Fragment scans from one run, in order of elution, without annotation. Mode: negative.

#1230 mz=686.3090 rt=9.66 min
312.291 | 245
313.299 | 87
343.025 | 96
456.271 | 66
476.271 | 79
516.288 | 58
540.268 | 58
588.163 | 62
625.336 | 66
641.572 | 999
642.573 | 329

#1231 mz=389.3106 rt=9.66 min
329.274 | 366
329.288 | 999
330.291 | 526

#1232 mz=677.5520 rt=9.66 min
126.905 | 999

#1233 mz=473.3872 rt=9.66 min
126.903 | 130
457.353 | 165
473.387 | 999

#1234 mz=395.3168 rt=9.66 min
100.013 | 999

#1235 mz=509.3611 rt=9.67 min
256.119 | 754
383.333 | 716
433.263 | 999

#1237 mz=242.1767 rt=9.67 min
225.151 | 999
226.152 | 279
242.178 | 571

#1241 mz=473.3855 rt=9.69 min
219.091 | 178
473.385 | 999

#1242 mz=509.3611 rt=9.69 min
363.186 | 999

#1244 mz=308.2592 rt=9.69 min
143.088 | 712
308.262 | 999

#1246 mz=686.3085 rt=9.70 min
126.906 | 113
312.292 | 161
641.574 | 999
642.582 | 172

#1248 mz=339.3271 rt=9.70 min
339.303 | 48
339.327 | 999
339.348 | 36

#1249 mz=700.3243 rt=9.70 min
126.905 | 27
305.007 | 38
312.290 | 632
313.294 | 182
456.273 | 72
457.275 | 25
476.275 | 71
477.287 | 24
496.282 | 73
497.285 | 27
516.288 | 69
517.285 | 21
560.274 | 22
641.572 | 999
642.577 | 254

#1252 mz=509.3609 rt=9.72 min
509.261 | 999

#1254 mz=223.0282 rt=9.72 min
223.028 | 999

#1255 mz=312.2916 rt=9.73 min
172.845 | 999

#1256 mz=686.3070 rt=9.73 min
126.905 | 161
312.288 | 176
312.292 | 196
313.291 | 63
476.286 | 75
496.286 | 87
641.572 | 999
642.544 | 75
642.582 | 424

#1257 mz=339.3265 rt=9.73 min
295.263 | 32
339.327 | 999

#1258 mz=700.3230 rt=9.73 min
126.904 | 29
312.291 | 461
313.293 | 90
456.269 | 35
476.274 | 50
477.279 | 25
496.279 | 74
516.290 | 69
517.294 | 35
540.273 | 25
641.572 | 999
642.576 | 269

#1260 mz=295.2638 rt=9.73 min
161.020 | 48
295.265 | 999

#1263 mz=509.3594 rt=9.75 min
509.260 | 999

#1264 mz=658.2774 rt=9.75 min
312.290 | 999

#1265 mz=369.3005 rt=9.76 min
296.882 | 999

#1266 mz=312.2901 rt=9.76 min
235.081 | 840
253.219 | 999

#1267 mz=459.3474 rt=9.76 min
296.269 | 973
339.296 | 948
367.162 | 999
385.317 | 948

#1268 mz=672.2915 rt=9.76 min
126.905 | 392
284.259 | 882
339.328 | 509
340.331 | 999
448.240 | 173
612.324 | 238

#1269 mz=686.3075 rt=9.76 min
126.906 | 123
312.288 | 114
313.297 | 77
357.290 | 45
496.283 | 45
641.572 | 999
641.628 | 45
642.577 | 225

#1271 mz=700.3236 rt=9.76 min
305.006 | 22
312.290 | 517
313.292 | 74
369.303 | 34
456.272 | 36
476.276 | 84
477.266 | 24
477.282 | 36
496.279 | 68
497.288 | 28
516.285 | 35
641.573 | 999
641.609 | 23
642.575 | 227

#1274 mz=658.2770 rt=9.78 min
126.905 | 999
284.259 | 609
322.266 | 749
448.242 | 671
611.311 | 812

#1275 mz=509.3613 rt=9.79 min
126.905 | 999
364.187 | 458
433.264 | 406

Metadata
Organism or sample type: Asparagopsis taxiformis
Acquired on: Bruker timsTOF
Study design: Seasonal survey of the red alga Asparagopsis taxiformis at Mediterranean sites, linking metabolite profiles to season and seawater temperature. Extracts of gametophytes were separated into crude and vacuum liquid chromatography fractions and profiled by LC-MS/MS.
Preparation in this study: Freeze-dried biomass extracted with DCM:MeOH 2:1, fractionated by VLC (B', D', F', H', I'); Kinetex C18 reversed phase, water/acetonitrile with formic acid gradient, timsTOF Pro 2, negative ESI, DDA.
Sampling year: 2021
Time: Fall
Material: gametophyte thalli
Run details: chromatography: Reversed phase; Phenomenex Kinetex C18 (50 x 2.1mm,1.7um)
Project: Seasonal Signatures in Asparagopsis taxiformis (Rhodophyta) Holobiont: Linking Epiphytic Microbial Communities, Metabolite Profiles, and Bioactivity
